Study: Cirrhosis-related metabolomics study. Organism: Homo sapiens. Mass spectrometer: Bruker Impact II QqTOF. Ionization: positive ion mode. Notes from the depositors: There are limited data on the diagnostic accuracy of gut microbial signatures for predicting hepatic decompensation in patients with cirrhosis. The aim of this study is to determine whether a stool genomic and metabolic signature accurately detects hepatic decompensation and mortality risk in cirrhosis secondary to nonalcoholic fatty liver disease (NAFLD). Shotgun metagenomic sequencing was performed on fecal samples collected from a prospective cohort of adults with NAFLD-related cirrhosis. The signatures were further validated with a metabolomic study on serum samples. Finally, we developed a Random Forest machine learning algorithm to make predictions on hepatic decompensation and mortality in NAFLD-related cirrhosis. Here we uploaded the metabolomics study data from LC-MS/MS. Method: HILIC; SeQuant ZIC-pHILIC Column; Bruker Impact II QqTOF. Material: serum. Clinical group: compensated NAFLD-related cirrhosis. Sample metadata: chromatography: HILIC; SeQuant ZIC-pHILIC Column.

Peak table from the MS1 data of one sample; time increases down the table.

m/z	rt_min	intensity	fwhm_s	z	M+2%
123.086	0.12	4.2e2	8	-	-
141.119	0.14	5.6e2	12	-	-
382.090	0.15	5.3e2	6	-	-
213.191	0.15	4.9e2	7	-	-
115.075	0.19	8.4e2	12	-	-
168.074	0.23	7.0e2	7	-	-
128.075	0.23	5.7e2	9	-	-
185.123	0.28	6.2e2	13	-	-
155.111	0.29	4.7e2	7	-	-
133.109	0.31	4.1e2	10	-	-
146.087	0.32	6.3e2	17	-	-
241.223	0.32	5.9e2	10	-	-
239.154	0.35	8.0e2	17	-	-
628.383	0.40	8.2e2	27	-	-
128.076	0.45	7.0e2	52	-	-
241.221	0.45	6.6e2	14	-	-
227.206	0.45	4.5e2	8	-	-
109.105	0.45	4.0e2	8	-	-
102.132	0.45	5.2e2	18	-	-
109.080	0.49	6.1e2	20	-	-
426.218	0.49	4.2e2	9	-	-
315.238	0.50	1.0e3	51	-	-
403.102	0.50	5.8e2	7	-	-
241.009	0.50	8.7e2	46	-	-
344.237	0.52	4.7e2	4	-	-
378.096	0.52	4.5e2	20	-	-
181.078	0.53	5.6e2	7	-	-
347.202	0.56	7.3e2	20	-	-
123.086	0.62	6.0e2	13	-	-
297.286	0.62	8.1e2	29	-	-
664.468	0.64	6.7e2	32	-	-
305.192	0.64	4.7e2	23	-	-
168.076	0.65	6.5e2	11	-	-
153.071	0.65	5.9e2	29	-	-
368.074	0.65	5.3e2	35	-	-
348.316	0.66	4.8e2	9	-	-
664.463	0.68	5.5e2	13	-	-
682.496	0.68	4.8e2	14	-	-
133.110	0.68	4.7e2	11	-	-
313.282	0.68	3.7e2	6	-	-
338.348	0.68	2.2e3	45	-	-
345.213	0.68	6.9e2	18	-	-
340.042	0.68	5.4e2	5	-	-
163.138	0.72	6.5e2	14	-	-
115.075	0.72	6.3e2	45	-	-
73.068	0.72	6.2e2	25	-	-
241.223	0.75	6.3e2	17	-	-
419.323	0.75	5.9e2	10	-	-
155.112	0.75	5.4e2	11	-	-
432.288	0.75	3.8e2	5	-	-
311.301	0.77	7.2e2	64	-	-
102.132	0.77	6.1e2	9	-	-
109.080	0.81	7.2e2	29	-	-
364.053	0.81	4.7e2	11	-	-
89.064	0.82	7.4e2	40	-	-
344.234	0.82	6.6e2	13	-	-
115.091	0.82	5.9e2	12	-	-
171.144	0.82	3.8e2	7	-	-
269.254	0.85	5.4e2	18	-	-
153.096	0.85	3.5e2	10	-	-
241.009	0.85	8.7e2	46	-	-
239.155	0.86	5.4e2	14	-	-
163.138	0.88	7.2e2	31	-	-
141.118	0.88	6.0e2	47	-	-
246.213	0.90	9.7e2	26	-	-
211.174	0.90	7.5e2	28	-	-
297.282	0.90	5.2e2	10	-	-
378.096	0.90	4.3e2	9	-	-
621.407	0.91	6.3e2	10	-	-
146.087	0.91	5.6e2	42	-	-
348.319	0.91	5.2e2	13	-	-
283.270	0.93	7.5e2	11	-	-
102.132	0.93	4.8e2	8	-	-
682.498	0.93	4.1e2	5	-	-
199.173	0.95	4.4e2	10	-	-
143.086	0.95	3.5e2	7	-	-
191.170	0.96	2.4e3	74	-	-
133.110	0.96	4.8e2	9	-	-
628.385	0.97	6.3e2	28	-	-
240.060	0.97	6.3e2	37	-	-
378.097	0.97	4.6e2	8	-	-
166.103	1.01	6.2e2	21	-	-
101.064	1.01	5.3e2	15	-	-
297.250	1.01	5.2e2	8	-	-
340.042	1.02	6.7e2	16	-	-
305.192	1.02	6.5e2	13	-	-
241.224	1.04	6.3e2	10	-	-
251.193	1.04	5.5e2	8	-	-
368.075	1.04	5.0e2	9	-	-
360.326	1.04	4.8e2	14	-	-
141.098	1.06	4.1e2	10	-	-
251.995	1.07	6.2e2	20	-	-
136.067	1.08	8.6e2	25	-	-
329.218	1.11	9.1e2	62	-	-
376.350	1.11	7.7e2	49	-	-
159.071	1.11	6.8e2	64	-	-
126.060	1.11	5.9e2	45	-	-
168.080	1.11	4.7e2	8	-	-
213.190	1.11	4.4e2	6	-	-
210.093	1.12	9.4e2	36	-	-
144.107	1.12	9.0e2	41	-	-
347.204	1.12	8.1e2	48	-	-
333.189	1.12	4.6e2	7	-	-
433.248	1.14	8.1e2	13	-	-
241.010	1.14	7.4e2	25	-	-
155.112	1.14	6.6e2	4	-	-
137.077	1.14	3.7e2	5	-	-
297.286	1.15	9.9e2	7	-	-
315.239	1.18	1.0e3	21	-	-
725.286	1.18	2.2e3	8	-	-
564.352	1.18	1.2e3	8	-	-
949.598	1.18	1.1e3	8	-	-
535.336	1.18	7.8e2	8	-	-
592.386	1.18	7.6e2	11	-	-
432.290	1.18	4.6e2	12	-	-
168.074	1.18	4.1e2	7	-	-
369.359	1.28	2.5e3	9	1	-
463.294	1.28	1.2e3	12	-	-
664.467	1.28	7.0e2	33	-	-
348.297	1.28	1.3e3	18	-	-
481.309	1.28	1.2e3	6	-	-
558.391	1.28	6.7e2	9	-	-
504.325	1.28	6.2e2	6	-	-
102.132	1.28	6.1e2	31	-	-
248.263	1.28	4.9e2	6	-	-
331.270	1.31	1.3e3	15	-	-
340.223	1.33	2.1e3	9	-	-
511.279	1.33	1.6e3	12	-	-
316.201	1.33	9.0e2	9	-	-
246.214	1.33	5.9e2	25	-	-
388.222	1.38	1.6e3	13	-	-
540.349	1.38	6.4e2	9	-	-
89.064	1.38	5.9e2	25	-	-
758.404	1.38	2.4e3	11	-	-
756.389	1.38	2.1e3	10	1	-
271.212	1.38	2.0e3	14	-	-
288.239	1.38	1.7e3	13	-	-
754.377	1.38	1.1e3	8	-	-
446.266	1.38	9.9e2	20	-	-
421.278	1.47	2.5e3	14	-	-
460.288	1.47	1.5e3	14	-	-
408.259	1.52	1.3e3	14	-	-
419.263	1.52	1.2e3	16	-	-
405.282	1.52	7.9e2	11	-	-
628.435	1.52	5.7e2	11	-	-
422.311	1.56	1.1e3	11	-	-
602.416	1.56	9.5e2	14	-	-
417.248	1.56	9.2e2	11	-	-
554.359	1.56	6.5e2	26	-	-
73.068	1.56	5.7e2	27	-	-
441.248	1.61	6.6e2	11	-	-
212.101	1.61	4.7e2	18	-	-
618.414	1.66	1.1e3	12	-	-
524.344	1.66	1.8e3	12	-	-
346.082	1.66	1.2e3	7	-	-
360.228	1.66	6.9e2	7	-	-
86.064	1.71	1.6e3	12	-	-
496.311	1.71	1.5e3	7	-	-
796.531	1.71	8.1e2	7	-	-
145.138	1.71	5.9e2	18	-	-
416.228	1.71	5.4e2	9	-	-
509.246	1.72	1.5e3	9	-	-
722.519	1.82	2.5e3	15	-	-
420.337	1.82	1.5e3	9	-	-
689.823	2.02	2.4e3	18	3	-
443.316	2.07	2.5e3	24	-	-
777.880	2.07	2.4e3	21	3	-
589.915	2.07	2.2e3	18	-	-
733.850	2.12	2.5e3	21	3	-
661.798	2.12	2.5e3	18	-	-
736.012	2.12	2.3e3	15	-	-
509.358	2.12	2.2e3	15	-	-
799.070	2.12	2.0e3	54	-	-
845.592	2.16	2.5e3	18	-	-
767.538	2.16	2.4e3	27	-	-
758.866	2.16	2.4e3	12	-	-
783.215	2.22	2.4e3	27	3	-
826.579	2.22	2.3e3	15	-	-
672.477	2.27	2.0e3	54	-	-
777.056	2.27	1.7e3	45	-	-
501.349	2.32	2.5e3	12	-	-
701.498	2.32	2.5e3	39	-	-
552.381	2.32	2.4e3	15	-	-
241.149	2.32	2.3e3	15	-	-
437.381	2.32	2.3e3	15	-	-
547.227	2.32	2.2e3	30	-	-
852.569	2.32	2.1e3	39	-	-
780.809	2.32	1.9e3	33	-	-
813.830	2.32	1.8e3	30	-	-
791.816	2.32	1.6e3	21	-	-
766.297	2.32	1.6e3	15	2	-
824.836	2.32	1.6e3	56	-	-
759.195	2.32	1.6e3	15	3	-
806.326	2.37	1.6e3	48	2	-
740.779	2.37	1.4e3	30	-	-
183.107	2.42	2.1e3	30	-	-
165.096	2.42	2.1e3	24	-	-
752.034	2.42	1.9e3	36	-	-
784.810	2.42	1.8e3	36	-	-
147.107	2.42	1.8e3	39	-	-
770.297	2.42	1.8e3	39	-	-
810.327	2.42	1.7e3	30	-	-
803.071	2.42	1.5e3	42	2	-
737.276	2.42	1.5e3	33	-	-
763.289	2.42	1.5e3	59	-	-
755.786	2.47	1.9e3	30	-	-
777.800	2.47	1.8e3	33	-	-
733.326	2.47	1.7e3	39	-	-
712.256	2.47	1.6e3	15	-	-
814.579	2.47	1.4e3	27	-	-
880.604	2.52	2.4e3	68	1	-
197.124	2.52	1.5e3	12	-	-
719.112	2.52	1.4e3	115	-	-
652.423	2.52	1.4e3	15	-	-
710.306	2.52	1.3e3	27	-	-
854.587	2.52	1.3e3	62	-	-
177.096	2.57	2.4e3	12	-	-
347.176	2.57	2.4e3	12	-	-
129.059	2.57	1.7e3	21	-	-
608.394	2.57	1.6e3	15	-	-
713.111	2.57	1.5e3	62	-	-
750.737	2.57	1.3e3	100	-	-
576.370	2.62	2.5e3	12	-	-
364.203	2.62	2.5e3	15	-	-
146.068	2.62	2.2e3	12	-	-
447.268	2.62	2.1e3	41	-	-
698.698	2.62	1.5e3	82	-	-
739.330	2.62	1.5e3	118	-	-
620.395	2.62	1.5e3	12	-	-
887.569	2.62	1.5e3	21	-	-
744.934	2.62	1.5e3	65	-	-
103.080	2.67	2.4e3	24	-	-
213.155	2.67	2.3e3	15	-	-
387.209	2.67	1.9e3	21	-	-
401.225	2.67	1.8e3	18	-	-
684.087	2.67	1.1e3	24	-	-
765.751	2.67	1.1e3	21	-	-
474.299	2.72	2.2e3	12	-	-
379.256	2.72	1.8e3	18	-	-
199.102	2.72	1.7e3	18	-	-
253.150	2.72	1.5e3	24	-	-
181.091	2.72	1.5e3	18	-	-
666.268	2.72	1.4e3	27	-	-
683.891	2.72	1.3e3	56	-	-
828.837	2.72	1.2e3	33	-	-
678.482	2.72	1.1e3	21	-	-
681.286	2.72	1.1e3	62	-	-
204.165	2.77	2.3e3	12	-	-
323.207	2.77	1.7e3	12	-	-
752.534	2.77	1.4e3	62	-	-
704.106	2.77	1.4e3	77	-	-
760.037	2.77	1.2e3	62	-	-
723.514	2.77	1.1e3	94	-	-
853.863	2.77	8.6e2	21	-	-
281.166	2.82	2.4e3	18	-	-
155.076	2.82	2.0e3	21	-	-
767.540	2.82	1.1e3	50	-	-
110.065	2.82	1.1e3	29	-	-
271.161	2.87	2.3e3	36	-	-
730.523	2.87	2.2e3	35	-	-
135.107	2.87	1.5e3	29	-	-
336.232	2.87	1.5e3	20	-	-
372.229	2.87	1.4e3	21	-	-
868.612	2.87	1.2e3	20	-	-
686.889	2.87	1.2e3	41	-	-
245.145	2.87	1.2e3	20	-	-
748.035	2.87	1.1e3	18	-	-
843.592	2.87	1.0e3	44	-	-
839.348	2.87	9.9e2	35	-	-
754.540	2.87	9.5e2	21	-	-
534.321	2.91	1.7e3	15	-	-
289.172	2.91	1.6e3	33	-	-
182.144	2.91	1.6e3	12	-	-
167.075	2.91	1.4e3	26	-	-
711.506	2.91	1.1e3	35	-	-
698.897	2.91	1.1e3	23	-	-
697.998	2.91	8.6e2	23	-	-
177.118	2.96	2.5e3	21	-	-
225.118	2.96	2.2e3	35	-	-
207.108	2.96	1.8e3	18	-	-
107.075	2.96	1.6e3	12	-	-
817.332	2.96	9.7e2	32	-	-
791.766	2.96	9.7e2	38	-	-
684.288	2.96	8.6e2	50	-	-
347.175	3.01	1.4e3	29	-	-
349.207	3.01	1.2e3	47	-	-
663.466	3.01	1.1e3	15	-	-
828.580	3.01	1.1e3	35	-	-
678.288	3.01	8.9e2	47	-	-
373.205	3.01	8.7e2	21	-	-
748.778	3.01	8.3e2	29	-	-
295.118	3.06	2.4e3	29	-	-
389.277	3.06	1.8e3	23	-	-
727.517	3.06	1.7e3	88	-	-
257.144	3.06	1.5e3	23	-	-
211.102	3.06	1.1e3	20	-	-
701.106	3.06	1.0e3	21	-	-
789.362	3.06	9.4e2	12	-	-
839.844	3.06	9.1e2	32	-	-
683.694	3.06	8.4e2	26	-	-
868.366	3.06	8.1e2	38	-	-
122.101	3.11	1.9e3	65	-	-
853.571	3.11	1.1e3	29	-	-
776.955	3.11	9.6e2	59	-	-
391.217	3.16	1.6e3	47	-	-
856.601	3.16	1.2e3	38	-	-
827.557	3.16	1.1e3	23	-	-
829.084	3.16	8.9e2	35	-	-
835.845	3.16	8.8e2	32	-	-
213.118	3.21	1.9e3	26	-	-
410.334	3.21	1.9e3	29	-	-
730.327	3.21	1.2e3	67	-	-
864.612	3.21	1.1e3	68	-	-
886.877	3.21	7.7e2	35	-	-
885.564	3.26	1.2e3	26	-	-
832.340	3.26	1.0e3	17	-	-
876.568	3.26	8.2e2	23	-	-
854.352	3.26	8.1e2	23	-	-
803.323	3.26	7.6e2	20	-	-
875.872	3.26	6.3e2	26	-	-
200.151	3.30	1.2e3	20	-	-
709.001	3.30	7.0e2	15	-	-
191.170	3.35	1.7e3	106	-	-
749.030	3.35	1.2e3	35	-	-
833.392	3.35	9.6e2	35	-	-
666.281	3.35	8.5e2	35	-	-
814.329	3.35	8.2e2	20	-	-
897.633	3.35	7.1e2	26	-	-
315.141	3.40	2.3e3	59	-	-
217.150	3.40	2.1e3	47	-	-
771.750	3.40	1.8e3	68	-	-
751.528	3.40	1.4e3	32	-	-
736.125	3.40	1.2e3	76	-	-
706.501	3.40	9.0e2	47	-	-
725.448	3.40	8.9e2	12	-	-
782.764	3.40	8.5e2	32	-	-
741.370	3.40	8.4e2	21	-	-
811.073	3.40	7.3e2	20	-	-
707.707	3.40	6.9e2	15	-	-
791.397	3.45	1.7e3	29	1	-
665.290	3.45	1.5e3	12	-	-
792.369	3.45	1.2e3	35	-	-
647.279	3.45	1.0e3	12	-	-
815.388	3.45	1.0e3	32	-	-
704.905	3.45	9.6e2	41	-	-
733.128	3.45	9.0e2	29	-	-
825.088	3.45	7.6e2	18	-	-
743.396	3.50	2.2e3	29	-	-
769.411	3.50	1.4e3	23	-	-
782.959	3.50	1.4e3	94	-	-
701.699	3.50	1.2e3	47	-	-
169.102	3.50	1.1e3	20	-	-
865.366	3.50	9.2e2	18	-	-
818.080	3.50	8.9e2	12	-	-
124.091	3.50	7.6e2	15	-	-
178.094	3.55	1.8e3	12	-	-
748.134	3.55	1.5e3	100	-	-
771.147	3.55	1.1e3	23	-	-
868.863	3.55	8.9e2	20	-	-
829.996	3.55	8.0e2	26	-	-
131.123	3.60	2.0e3	109	-	-
801.370	3.60	8.0e2	20	-	-
86.064	3.64	2.2e3	12	-	-
727.923	3.64	1.7e3	65	-	-
663.472	3.64	1.3e3	59	-	-
159.070	3.64	1.2e3	21	-	-
755.537	3.64	8.5e2	26	-	-
868.605	3.64	7.8e2	26	-	-
751.742	3.64	7.5e2	20	-	-
125.076	3.69	1.8e3	112	-	-
905.618	3.69	1.3e3	15	-	-
854.600	3.69	1.1e3	53	-	-
698.901	3.69	1.1e3	29	-	-
386.246	3.69	1.1e3	20	-	-
693.490	3.69	8.0e2	29	-	-
753.939	3.74	1.9e3	115	-	-
777.155	3.74	1.7e3	88	-	-
780.953	3.74	1.2e3	62	-	-
176.097	3.74	1.2e3	18	-	-
785.760	3.74	1.2e3	62	-	-
250.995	3.74	1.1e3	61	-	-
678.486	3.74	1.0e3	23	-	-
726.349	3.74	1.0e3	35	-	-
824.183	3.74	9.4e2	29	-	-
704.308	3.74	9.1e2	41	-	-
879.875	3.74	8.0e2	20	-	-
719.315	3.79	1.6e3	112	-	-
271.171	3.79	1.6e3	15	-	-
753.738	3.79	1.2e3	91	-	-
677.653	3.79	1.1e3	23	-	-
707.307	3.79	1.1e3	59	-	-
710.710	3.79	1.1e3	50	-	-
699.833	3.79	1.0e3	12	-	-
243.128	3.79	1.0e3	21	-	-
731.323	3.79	9.1e2	35	-	-
718.510	3.79	8.1e2	32	-	-
452.285	3.84	2.5e3	35	-	-
132.107	3.84	2.4e3	109	-	-
716.509	3.84	2.0e3	121	-	-
800.769	3.84	1.7e3	67	-	-
